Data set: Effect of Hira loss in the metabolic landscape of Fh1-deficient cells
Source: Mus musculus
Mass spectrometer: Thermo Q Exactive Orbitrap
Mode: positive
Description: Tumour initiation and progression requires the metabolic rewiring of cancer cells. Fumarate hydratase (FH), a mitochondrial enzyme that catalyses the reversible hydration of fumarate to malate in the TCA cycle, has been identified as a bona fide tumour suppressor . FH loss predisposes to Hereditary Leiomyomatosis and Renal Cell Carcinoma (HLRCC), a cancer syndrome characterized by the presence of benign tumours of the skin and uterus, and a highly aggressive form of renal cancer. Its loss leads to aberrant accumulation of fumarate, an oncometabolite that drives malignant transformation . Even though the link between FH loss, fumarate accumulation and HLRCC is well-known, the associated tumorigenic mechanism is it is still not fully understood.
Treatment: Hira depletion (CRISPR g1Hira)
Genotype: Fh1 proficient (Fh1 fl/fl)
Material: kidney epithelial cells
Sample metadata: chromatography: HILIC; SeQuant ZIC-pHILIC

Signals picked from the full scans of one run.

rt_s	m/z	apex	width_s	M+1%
833	617.696	1.0e6	23	-
833	98.983	3.4e5	13	-
834	618.323	1.3e6	32	-
834	830.945	6.0e5	5	59
834	831.195	5.3e5	32	-
834	424.101	4.3e5	7	-
834	372.215	2.5e5	15	-
837	483.991	1.1e6	27	-
837	188.175	6.2e5	70	-
837	171.076	2.6e5	47	-
837	258.153	2.2e5	20	-
838	831.277	4.3e5	14	-
838	620.072	3.3e5	21	-
838	212.059	2.9e5	11	-
838	706.796	2.9e5	20	-
838	115.086	2.5e5	8	-
838	190.050	2.3e5	37	-
840	79.021	2.5e6	13	-
840	133.097	5.3e5	19	-
840	414.259	3.9e5	68	-
841	831.111	6.3e5	9	-
844	767.182	2.6e5	11	-
846	714.808	6.8e5	9	-
846	217.134	5.1e5	12	-
846	250.038	5.0e5	15	-
847	823.593	4.3e5	7	-
847	222.170	2.5e5	15	-
848	422.035	4.8e5	9	-
848	212.130	2.6e5	5	-
849	598.067	1.8e6	8	14
849	405.009	5.0e5	9	-
849	432.256	3.8e5	11	-
849	603.022	3.8e5	8	-
851	216.631	2.3e6	13	-
851	779.333	3.6e5	9	-
851	428.275	3.5e5	93	-
854	124.087	2.6e6	8	-
854	79.021	2.5e6	13	-
855	779.790	2.7e5	15	-
856	714.894	7.7e5	9	-
856	98.984	6.6e5	84	-
856	714.974	4.4e5	7	-
856	830.860	3.0e5	16	-
856	136.087	2.5e5	75	-
858	714.725	6.0e5	13	-
858	221.138	2.4e5	68	-
860	88.076	1.9e6	30	-
860	618.697	2.5e5	11	-
861	142.948	2.9e5	46	-
861	619.946	2.8e5	16	-
861	358.050	2.4e5	25	-
862	831.027	6.6e5	25	-
862	831.361	3.9e5	40	-
862	212.129	3.0e5	9	-
862	289.139	2.5e5	14	-
862	706.795	2.3e5	7	-
865	779.425	2.6e5	13	-
865	212.073	2.4e5	15	-
866	360.047	2.6e5	42	-
866	275.258	2.6e5	7	-
867	823.760	3.9e5	7	-
868	125.071	1.6e6	134	10
868	130.050	1.4e6	16	-
868	157.170	1.0e6	232	-
868	144.065	6.1e5	293	-
868	405.199	3.3e5	29	-
868	125.107	3.1e5	124	-
868	199.108	3.1e5	34	-
869	830.945	5.3e5	14	-
869	831.194	5.0e5	18	-
869	212.075	4.1e5	23	-
869	212.117	3.2e5	22	-
869	172.097	3.1e5	105	-
869	291.640	2.6e5	8	-
870	88.076	1.9e6	33	-
870	98.983	6.2e5	9	-
870	88.112	5.9e5	105	-
872	714.723	4.6e5	12	-
875	212.131	3.3e5	8	-
876	618.447	5.5e5	19	-
876	767.259	3.0e5	5	-
876	559.157	2.3e5	37	-
877	212.177	2.5e5	7	-
877	779.696	2.3e5	5	-
879	98.983	5.4e5	19	-
879	523.997	3.3e5	23	-
879	147.106	2.3e5	4	-
880	212.115	4.0e5	44	-
880	148.110	3.8e5	13	-
880	831.278	3.1e5	7	-
880	340.189	2.7e5	8	-
880	247.226	2.3e5	6	-
881	212.087	2.2e6	120	-
881	270.148	1.6e6	55	14
881	129.102	8.8e5	13	-
881	399.144	6.9e5	21	-
881	831.109	6.4e5	12	-
881	323.174	4.6e5	47	-
881	212.060	3.2e5	6	-
881	767.408	3.1e5	4	-
881	823.927	3.0e5	15	-
881	225.134	2.5e5	14	-
881	112.076	2.2e5	35	-
882	84.081	1.0e6	15	-
882	382.200	7.7e5	111	-
882	714.808	3.5e5	15	-
882	230.634	2.4e5	13	-
883	128.070	6.1e5	122	-
883	139.018	3.5e5	21	-
883	618.572	2.5e5	19	-
884	169.094	5.5e5	15	-
884	212.122	2.6e5	12	-
884	120.102	2.4e5	29	-
886	315.158	1.9e6	113	-
886	823.593	3.8e5	11	-
886	109.076	3.5e5	46	-
886	285.147	3.0e5	12	-
886	151.050	2.3e5	35	-
886	220.182	2.3e5	18	-
887	377.941	3.7e5	12	-
888	360.914	2.3e5	11	-
891	316.161	2.6e5	25	-
891	137.115	2.2e5	15	-
895	175.109	5.8e5	14	-
895	175.108	2.7e5	6	-
897	102.091	3.1e5	67	-
897	705.794	2.9e5	7	-
897	714.890	2.6e5	13	-
898	124.087	2.5e6	17	-
898	158.092	1.0e6	13	-
898	830.945	4.1e5	20	117
900	710.220	5.0e5	8	-
900	706.652	4.5e5	3	-
900	706.510	4.3e5	12	-
900	597.294	3.8e5	9	-
900	197.101	3.8e5	13	-
900	70.064	2.6e5	8	-
901	831.111	4.3e5	9	-
901	368.196	3.9e5	8	-
901	235.154	2.7e5	15	-
901	221.138	2.7e5	8	-
901	295.077	2.4e5	8	-
901	180.086	2.3e5	102	-
902	176.116	2.5e6	14	6
902	130.097	1.1e6	16	-
902	116.071	1.0e6	21	-
902	98.984	6.4e5	17	-
902	161.092	4.0e5	54	-
902	70.065	3.4e5	14	-
902	117.091	2.4e5	19	-
903	79.021	2.6e6	9	-
903	212.060	2.6e5	17	-
904	823.759	4.1e5	24	-
904	621.317	2.7e5	10	-
904	830.861	2.5e5	15	-
905	709.789	3.7e5	8	-
907	175.113	7.9e5	6	-
907	252.163	7.8e5	14	24
907	253.179	2.7e5	148	-
908	189.134	2.4e6	12	9
908	127.098	5.3e5	27	-
908	618.448	4.4e5	15	-
908	217.107	4.2e5	239	-
908	831.276	3.8e5	21	-
908	400.222	2.8e5	10	-
909	212.128	2.5e5	12	-
911	199.180	2.3e5	8	-
912	79.021	2.5e6	13	-
912	243.137	4.2e5	15	-
914	823.592	3.2e5	14	-
914	779.701	2.3e5	8	-
915	706.510	3.9e5	19	-
915	828.418	3.3e5	4	-
915	779.609	2.7e5	8	-
916	124.087	2.6e6	18	-
916	709.790	3.0e5	13	-
916	212.118	2.4e5	6	-
917	710.076	6.1e5	13	-
919	486.281	2.2e5	20	-
921	828.086	3.5e5	26	-
922	212.070	2.3e5	12	-
924	213.094	1.3e6	12	-
924	831.109	3.7e5	13	-
924	122.081	3.0e5	82	-
924	141.113	2.6e5	25	-
924	117.066	2.5e5	48	-
924	145.097	2.2e5	20	-
925	79.021	2.4e6	5	-
926	276.195	1.0e6	297	-
926	148.060	3.2e5	36	-
929	358.049	2.7e5	36	-
930	143.081	2.2e6	92	9
930	136.112	1.8e6	144	-
930	239.138	1.3e6	318	-
930	149.023	1.1e6	283	-
930	111.117	7.8e5	309	-
930	149.071	4.5e5	89	-
930	185.092	4.5e5	239	-
930	123.040	4.4e5	23	-
930	168.069	4.1e5	103	-
930	212.075	3.8e5	11	-
930	212.118	3.5e5	22	-
930	156.138	3.5e5	102	-
930	135.101	3.5e5	40	-
930	155.081	3.4e5	13	-
930	168.113	3.4e5	71	-
930	202.180	2.7e5	11	-
930	215.023	2.6e5	14	-
930	297.159	2.5e5	68	-
930	432.279	2.4e5	13	-
930	180.102	2.4e5	43	-
930	158.096	2.3e5	9	-
931	194.117	1.8e6	333	-
931	241.154	1.1e6	320	-
931	709.790	5.0e5	8	-
931	414.259	3.6e5	79	-
931	190.050	2.4e5	21	-
931	176.092	2.2e5	16	-
932	88.076	1.9e6	36	-
932	90.091	1.6e6	16	-
932	346.031	8.3e5	282	-
933	830.860	3.5e5	5	-
936	224.185	2.4e5	62	-
936	767.178	2.3e5	8	-
937	709.932	4.9e5	22	-
937	831.111	3.9e5	6	-
937	299.162	2.3e5	68	-
939	710.219	4.1e5	12	-
941	330.008	1.6e6	327	-
941	200.173	3.9e5	194	-
941	621.192	3.1e5	9	-
941	212.069	2.4e5	19	-
942	831.276	3.7e5	8	-
943	621.568	2.6e5	16	-
944	126.103	3.2e5	141	-
946	830.860	2.7e5	15	-
948	88.076	2.3e6	23	-
948	90.091	1.8e6	9	-
948	102.128	1.2e6	20	-
948	428.275	4.0e5	70	-
948	621.318	2.5e5	7	-
951	710.076	4.8e5	16	-
951	212.062	2.3e5	19	-
952	689.047	2.3e5	7	-
953	374.062	3.9e5	136	-
955	831.276	3.0e5	6	-
956	831.028	3.7e5	25	-
957	372.065	4.2e5	109	-
957	621.442	2.9e5	13	-
957	620.072	2.7e5	8	-
958	90.091	1.4e6	13	-
959	98.983	6.5e5	11	-
960	198.124	3.1e5	95	-
960	710.219	2.9e5	7	-
963	257.932	1.1e6	12	-
963	709.647	2.3e5	12	-
965	830.775	3.4e5	8	-
966	90.091	2.0e6	31	-
966	88.076	1.9e6	13	-
966	348.028	3.3e5	89	-
966	360.047	2.9e5	75	-
967	96.064	2.6e5	77	-
969	212.115	3.5e5	97	-
971	213.094	1.3e6	13	-
971	252.997	1.0e6	322	-
971	618.322	3.3e5	13	-
971	291.640	3.3e5	61	-
971	830.859	2.3e5	19	-
973	124.087	2.5e6	8	-
973	212.106	2.0e6	26	-
973	251.000	1.6e6	325	-
973	125.071	1.5e6	26	10
973	305.251	9.5e5	207	13
973	98.983	6.4e5	34	-
973	354.925	4.5e5	12	-
974	337.898	1.4e6	12	-
974	74.097	1.2e6	30	-
974	174.992	3.5e5	102	-
974	344.227	2.7e5	38	-
974	142.050	2.2e5	12	-
977	164.067	3.1e5	120	-
978	287.221	1.8e6	242	18
978	111.055	4.8e5	150	-
978	300.645	4.1e5	57	-
980	88.076	1.8e6	16	-
980	143.081	1.5e6	21	-
980	279.159	7.8e5	315	-
980	447.159	2.4e5	19	-
981	328.011	1.7e6	327	-
981	74.097	1.3e6	22	-
981	344.034	8.0e5	242	-
981	618.323	3.2e5	14	-
984	143.040	3.3e5	42	-
984	831.195	2.6e5	22	-
984	831.278	2.5e5	12	-
985	128.082	3.5e5	29	-
986	79.021	2.3e6	8	-
986	213.094	1.1e6	12	-
986	262.907	2.9e5	52	-
986	218.186	2.6e5	20	-
986	300.194	2.3e5	13	-
987	656.251	8.9e5	14	26
987	271.143	2.6e5	20	-
989	126.055	7.4e5	315	-
989	461.138	4.4e5	16	-
989	421.173	3.0e5	20	-
989	445.666	2.9e5	12	-
989	169.097	2.7e5	59	-
989	193.095	2.5e5	19	-
990	406.189	5.9e5	16	-
990	339.620	5.2e5	15	-
991	79.021	2.7e6	6	-
991	275.103	8.7e5	36	-
991	89.107	5.1e5	22	-
991	216.066	5.0e5	30	-
992	124.087	2.0e6	5	-
992	146.165	4.1e5	21	-
992	467.146	2.2e5	5	-
993	405.199	1.4e6	26	24
994	72.081	4.9e5	23	-
996	124.087	2.6e6	6	-
996	88.076	2.2e6	12	-
996	102.128	1.5e6	35	-
996	142.948	1.2e6	8	-
996	136.087	3.9e5	12	-
996	141.113	2.9e5	30	-
996	91.054	2.8e5	12	-
996	243.120	2.6e5	9	-
996	183.974	2.4e5	7	-
996	202.180	2.4e5	29	-
997	106.972	2.3e6	5	-
997	164.930	1.4e6	9	-
997	215.125	8.4e5	13	-
997	273.167	5.5e5	12	-
997	204.922	3.9e5	10	-
997	173.078	2.8e5	7	-
997	257.136	2.6e5	15	-
997	140.971	2.3e5	8	-
998	253.059	1.4e6	16	-
998	296.051	8.8e5	14	-
998	226.904	8.0e5	10	-
998	186.912	5.9e5	9	-
998	168.937	3.3e5	17	-
999	128.948	2.6e6	6	-
999	256.059	1.7e6	14	7
999	166.975	1.5e6	17	-
999	128.946	1.0e6	16	-
999	229.141	8.5e5	20	-
999	157.084	7.7e5	26	-
999	208.001	5.7e5	7	-
999	266.897	5.1e5	17	-
999	317.997	2.6e5	9	-
999	582.272	2.4e5	8	-
999	460.840	2.3e5	20	-
1000	79.021	2.1e6	24	-
1000	309.203	1.6e6	25	18
1000	252.025	1.2e6	16	-
1000	350.987	6.7e5	21	-
1000	253.962	3.4e5	11	-
1000	199.094	3.3e5	6	-
1000	128.937	3.3e5	17	-
1000	362.023	3.3e5	13	-
1000	316.920	2.3e5	6	-
1001	142.967	5.9e5	6	-
1001	359.922	3.9e5	13	-
1001	497.856	3.2e5	6	-
1001	504.849	2.4e5	10	-
1001	296.901	2.2e5	5	-
1002	801.313	4.2e5	10	-
1002	612.869	3.8e5	5	-
1002	360.922	3.2e5	9	-
1002	332.868	2.6e5	18	-
1002	77.204	2.3e5	9	-
1004	727.820	2.5e6	11	16
1004	758.820	2.4e6	10	13
1004	674.838	2.1e6	10	14
1004	102.974	2.0e6	7	-
1004	764.738	1.5e6	11	-
1004	791.793	1.2e6	10	-
1004	789.820	9.4e5	13	-
1004	382.904	7.8e5	16	-
1004	168.939	7.6e5	17	-
1004	186.957	7.4e5	17	-
1004	581.838	6.4e5	13	-
1004	253.932	6.4e5	13	-
1004	855.765	6.0e5	8	-
1004	667.792	5.9e5	9	-
1004	621.856	5.9e5	9	-
1004	488.869	5.7e5	14	-
1004	687.801	5.7e5	8	-
1004	729.792	5.3e5	11	-
1004	885.294	4.9e5	10	-
1004	79.724	4.9e5	15	-
1004	645.810	4.7e5	9	-
1004	854.295	4.5e5	9	75
1004	442.875	3.9e5	15	-
1004	171.099	3.5e5	20	-
1004	85.219	3.3e5	14	-
1004	443.904	3.3e5	11	-
1004	579.865	3.0e5	8	-
